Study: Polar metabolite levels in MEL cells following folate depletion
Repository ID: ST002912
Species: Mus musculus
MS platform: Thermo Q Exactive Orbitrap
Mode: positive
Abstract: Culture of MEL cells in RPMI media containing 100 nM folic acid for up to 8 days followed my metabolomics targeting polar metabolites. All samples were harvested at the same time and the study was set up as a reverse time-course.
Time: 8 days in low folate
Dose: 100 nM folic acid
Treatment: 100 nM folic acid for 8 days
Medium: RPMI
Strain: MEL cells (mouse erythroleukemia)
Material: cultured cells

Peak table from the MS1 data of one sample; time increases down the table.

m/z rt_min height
221.077 10.71 6.5e5
270.064 10.71 1.1e5
314.074 10.71 1.1e5
705.795 10.71 8.3e4
329.156 10.71 6.0e4
618.073 10.75 3.7e5
145.050 10.75 1.5e5
196.082 10.75 1.5e5
504.965 10.75 9.8e4
706.511 10.75 9.4e4
212.032 10.75 7.1e4
500.023 10.77 2.6e5
617.948 10.79 4.0e5
248.087 10.79 3.6e5
283.019 10.79 3.2e5
176.961 10.79 2.5e5
618.198 10.79 2.4e5
482.996 10.79 1.6e5
268.103 10.79 1.3e5
240.925 10.79 8.2e4
203.007 10.79 8.2e4
262.907 10.79 7.5e4
87.092 10.79 7.0e4
402.978 10.79 5.6e4
430.861 10.79 5.4e4
380.858 10.81 8.0e4
142.948 10.83 3.0e5
253.103 10.83 1.9e5
109.028 10.83 1.2e5
263.053 10.83 8.2e4
207.005 10.83 7.8e4
255.118 10.83 6.3e4
357.055 10.85 1.8e5
380.131 10.85 6.2e4
388.030 10.87 2.8e5
306.094 10.87 1.4e5
617.697 10.87 1.1e5
631.149 10.87 7.7e4
854.121 10.87 7.0e4
152.071 10.87 6.9e4
350.072 10.87 5.5e4
618.323 10.90 1.5e5
746.097 10.90 1.4e5
210.076 10.90 9.9e4
313.029 10.90 8.3e4
243.134 10.90 8.1e4
336.105 10.90 5.9e4
680.478 10.90 5.6e4
342.103 10.92 9.7e4
529.987 10.94 4.7e5
278.063 10.94 2.0e5
432.129 10.94 1.6e5
225.016 10.94 1.1e5
262.139 10.94 1.0e5
203.052 10.94 6.9e4
308.076 10.94 6.0e4
273.037 10.96 7.6e5
219.005 10.98 2.3e5
447.067 10.98 2.3e5
237.015 10.98 2.2e5
218.984 10.98 2.1e5
198.097 10.98 1.9e5
257.153 10.98 1.6e5
768.030 10.98 8.6e4
136.931 10.98 8.5e4
184.082 10.98 8.3e4
948.959 10.98 7.3e4
313.175 10.98 6.3e4
746.604 10.98 6.1e4
432.238 10.98 5.9e4
260.044 11.00 1.6e5
627.948 11.02 6.2e5
149.023 11.02 4.5e5
230.042 11.02 3.9e5
245.076 11.02 3.1e5
643.926 11.02 2.7e5
710.036 11.02 2.6e5
617.822 11.02 2.4e5
567.969 11.02 2.3e5
177.958 11.02 2.0e5
200.164 11.02 1.7e5
428.275 11.02 1.1e5
318.081 11.02 1.0e5
184.066 11.02 8.9e4
410.025 11.02 6.9e4
227.115 11.02 6.8e4
344.206 11.02 6.3e4
274.040 11.02 6.3e4
238.180 11.02 5.5e4
548.000 11.04 1.5e5
533.999 11.04 9.9e4
332.074 11.04 5.7e4
508.041 11.06 6.5e5
560.925 11.06 5.1e5
139.018 11.06 3.5e5
551.952 11.06 3.0e5
230.066 11.06 2.6e5
226.180 11.06 1.9e5
935.032 11.06 1.4e5
567.932 11.06 1.3e5
508.064 11.06 1.2e5
761.586 11.06 1.1e5
97.027 11.06 1.1e5
155.107 11.06 9.7e4
126.999 11.06 9.3e4
82.014 11.06 9.2e4
563.960 11.06 9.0e4
508.307 11.06 8.8e4
293.992 11.06 6.1e4
349.197 11.08 6.8e4
97.991 11.09 7.5e5
228.196 11.09 7.4e5
205.082 11.09 7.0e5
262.050 11.09 6.6e5
794.058 11.09 5.1e5
423.117 11.09 5.0e5
194.085 11.09 3.5e5
525.030 11.09 3.3e5
359.084 11.09 3.3e5
553.060 11.09 3.2e5
309.045 11.09 3.0e5
601.952 11.09 2.9e5
123.040 11.09 2.7e5
279.159 11.09 2.4e5
276.155 11.09 2.0e5
304.161 11.09 1.7e5
948.708 11.09 1.5e5
548.997 11.09 1.3e5
277.199 11.09 1.3e5
816.029 11.09 1.2e5
450.019 11.09 1.1e5
813.682 11.09 1.1e5
291.047 11.09 1.0e5
507.694 11.09 9.8e4
380.112 11.09 9.6e4
611.977 11.09 9.1e4
269.053 11.09 8.7e4
300.201 11.09 8.2e4
179.048 11.09 7.1e4
536.165 11.09 7.0e4
344.085 11.09 7.0e4
366.037 11.09 6.7e4
277.179 11.09 6.6e4
426.047 11.09 6.5e4
331.053 11.09 5.7e4
338.341 11.13 6.4e5
693.011 11.13 3.1e5
286.079 11.13 2.6e5
912.003 11.13 1.8e5
207.998 11.13 1.6e5
88.039 11.13 1.2e5
347.167 11.13 8.4e4
786.599 11.13 7.1e4
213.094 11.13 6.5e4
200.128 11.13 6.2e4
153.066 11.13 5.8e4
254.175 11.13 5.6e4
419.036 11.15 8.0e4
424.121 11.15 5.8e4
239.139 11.17 5.0e5
244.190 11.17 1.8e5
97.029 11.17 1.8e5
605.010 11.17 1.0e5
561.928 11.17 6.4e4
131.118 11.17 6.1e4
437.345 11.17 5.9e4
112.967 11.17 5.6e4
195.977 11.21 6.2e5
567.062 11.21 2.8e5
178.950 11.21 1.9e5
364.171 11.21 1.7e5
441.110 11.21 1.6e5
426.991 11.21 1.6e5
226.055 11.21 1.3e5
241.154 11.21 1.0e5
358.233 11.21 6.0e4
482.107 11.21 5.9e4
288.253 11.21 5.5e4
328.019 11.23 1.6e5
589.044 11.25 4.5e5
247.093 11.25 1.9e5
708.512 11.25 1.1e5
333.093 11.25 8.3e4
167.081 11.25 5.5e4
319.160 11.27 7.6e4
366.096 11.27 7.3e4
372.544 11.29 4.6e5
319.113 11.29 2.4e5
437.133 11.29 1.1e5
373.046 11.29 9.0e4
290.145 11.29 8.5e4
611.025 11.29 7.9e4
205.118 11.29 7.8e4
134.045 11.29 7.7e4
76.076 11.29 6.4e4
173.056 11.29 6.4e4
162.112 11.29 5.6e4
538.084 11.29 5.5e4
364.065 11.31 1.8e5
303.047 11.31 1.2e5
252.993 11.31 8.1e4
320.074 11.32 8.0e4
237.196 11.32 6.6e4
356.243 11.32 5.5e4
350.155 11.36 2.1e5
305.097 11.36 1.5e5
158.118 11.36 6.6e4
316.284 11.36 6.1e4
267.063 11.38 3.8e5
283.019 11.40 7.0e5
289.114 11.40 2.2e5
306.094 11.40 1.4e5
175.144 11.40 1.2e5
333.058 11.40 9.3e4
284.053 11.40 8.4e4
238.180 11.40 7.1e4
305.001 11.40 6.4e4
298.993 11.40 6.4e4
430.098 11.42 1.5e5
521.067 11.42 7.5e4
127.039 11.44 7.1e5
207.005 11.44 4.4e5
449.077 11.44 3.0e5
98.984 11.44 1.6e5
453.084 11.44 1.2e5
177.051 11.44 1.1e5
133.061 11.44 5.5e4
397.096 11.46 6.9e4
334.035 11.48 2.8e5
140.995 11.48 2.5e5
204.027 11.48 1.7e5
208.982 11.48 1.4e5
212.164 11.48 7.1e4
248.076 11.48 6.8e4
243.072 11.48 6.0e4
153.051 11.48 5.6e4
484.276 11.52 7.4e5
404.025 11.52 6.6e5
277.103 11.52 5.5e5
230.964 11.52 7.1e4
90.055 11.52 6.0e4
370.073 11.54 6.3e4
262.139 11.56 1.7e5
351.068 11.56 8.2e4
188.176 11.56 7.5e4
426.007 11.56 6.9e4
263.087 11.60 7.4e5
206.152 11.60 3.1e5
336.140 11.60 2.2e5
291.082 11.60 2.2e5
330.073 11.60 1.6e5
206.113 11.60 1.3e5
142.948 11.60 1.1e5
256.175 11.60 8.2e4
313.064 11.60 7.5e4
235.913 11.60 6.8e4
374.155 11.60 5.4e4
285.069 11.62 7.8e4
290.146 11.64 5.5e5
149.013 11.64 5.8e4
112.050 11.67 7.8e4
433.113 11.71 1.4e5
645.131 11.71 1.1e5
128.953 11.71 6.3e4
434.097 11.71 5.8e4
360.140 11.71 5.7e4
489.966 11.75 7.1e5
164.128 11.75 4.8e5
154.044 11.75 3.0e5
162.076 11.75 2.4e5
290.098 11.75 1.9e5
489.979 11.75 1.7e5
505.943 11.75 1.6e5
340.080 11.75 1.3e5
249.071 11.75 1.2e5
144.065 11.75 9.3e4
520.100 11.75 7.6e4
245.222 11.75 5.5e4
527.925 11.75 5.4e4
449.986 11.77 6.0e4
112.051 11.79 1.6e5
506.993 11.79 6.6e4
746.098 11.83 1.1e5
308.109 11.83 5.8e4
180.087 11.87 3.5e5
168.990 11.87 3.0e5
388.030 11.87 2.6e5
234.077 11.87 2.0e5
657.122 11.87 1.6e5
371.265 11.87 1.4e5
150.979 11.87 1.0e5
89.107 11.87 9.3e4
745.202 11.87 9.2e4
129.139 11.87 7.1e4
308.064 11.87 7.1e4
184.133 11.87 6.0e4
308.082 11.89 2.5e5
651.111 11.91 2.2e5
638.144 11.91 1.6e5
399.144 11.91 1.3e5
238.038 11.91 1.2e5
454.097 11.91 1.0e5
612.126 11.91 8.5e4
669.078 11.91 8.2e4
245.233 11.91 6.3e4
641.148 11.91 5.9e4
308.584 11.93 3.5e5
484.116 11.93 1.6e5
326.056 11.93 6.8e4
310.086 11.95 3.9e5
259.092 11.95 1.4e5
250.051 11.95 9.5e4
298.187 11.97 6.6e4
590.089 11.99 4.8e5
465.981 12.02 2.7e5
375.223 12.02 1.6e5
259.021 12.02 1.5e5
520.970 12.02 1.2e5
556.137 12.02 1.2e5
245.076 12.06 1.5e5
188.115 12.06 1.3e5
528.941 12.06 1.0e5
380.076 12.06 9.0e4
277.032 12.06 7.7e4
499.003 12.08 6.4e5
249.071 12.10 7.2e5
253.103 12.10 8.2e4
419.036 12.10 6.2e4
528.925 12.12 9.3e4
422.036 12.14 7.3e5
523.972 12.14 6.9e5
383.399 12.14 6.9e5
563.949 12.14 6.3e5
506.959 12.14 6.1e5
243.026 12.14 4.7e5
405.009 12.14 3.6e5
139.018 12.14 3.0e5
522.922 12.14 2.8e5
225.016 12.14 2.6e5
524.955 12.14 2.6e5
416.986 12.14 2.4e5
97.029 12.14 2.2e5
97.027 12.14 2.0e5
968.943 12.14 1.8e5
123.040 12.14 1.6e5
530.034 12.14 1.2e5
325.043 12.14 1.1e5
127.039 12.14 1.1e5
540.933 12.14 1.0e5
578.925 12.14 1.0e5
537.899 12.14 8.4e4
406.091 12.14 7.0e4
269.211 12.14 7.0e4
227.175 12.14 6.8e4
985.969 12.14 6.7e4
340.019 12.14 6.5e4
426.991 12.14 5.7e4
990.918 12.14 5.6e4
417.970 12.16 5.4e5
434.996 12.16 1.2e5
824.971 12.18 1.7e5
358.029 12.18 9.5e4
846.948 12.18 8.0e4
324.216 12.22 9.0e4
323.996 12.24 1.3e5
400.970 12.24 5.7e4
310.008 12.26 6.5e5
292.982 12.26 2.0e5
218.975 12.26 7.3e4
266.966 12.26 7.2e4
314.964 12.26 6.8e4
698.970 12.26 6.3e4
362.985 12.28 2.3e5
210.061 12.30 6.9e5
256.030 12.30 3.6e5
297.056 12.30 2.8e5
360.068 12.30 1.1e5
313.034 12.30 9.4e4
193.034 12.30 8.7e4
142.938 12.30 8.4e4
274.040 12.30 8.1e4
139.003 12.30 6.8e4
175.024 12.30 5.8e4
284.196 12.33 5.7e5
272.007 12.33 1.6e5
230.990 12.33 1.4e5
236.998 12.33 1.3e5
83.060 12.33 6.0e4
364.203 12.37 1.7e5
371.013 12.37 1.5e5
112.049 12.37 5.9e4
353.003 12.39 1.7e5
384.077 12.39 7.5e4
112.051 12.41 1.2e5
543.958 12.43 6.2e4
505.961 12.45 7.3e5
606.084 12.45 3.9e5
128.107 12.45 3.6e5
404.025 12.45 3.3e5
505.975 12.45 3.3e5
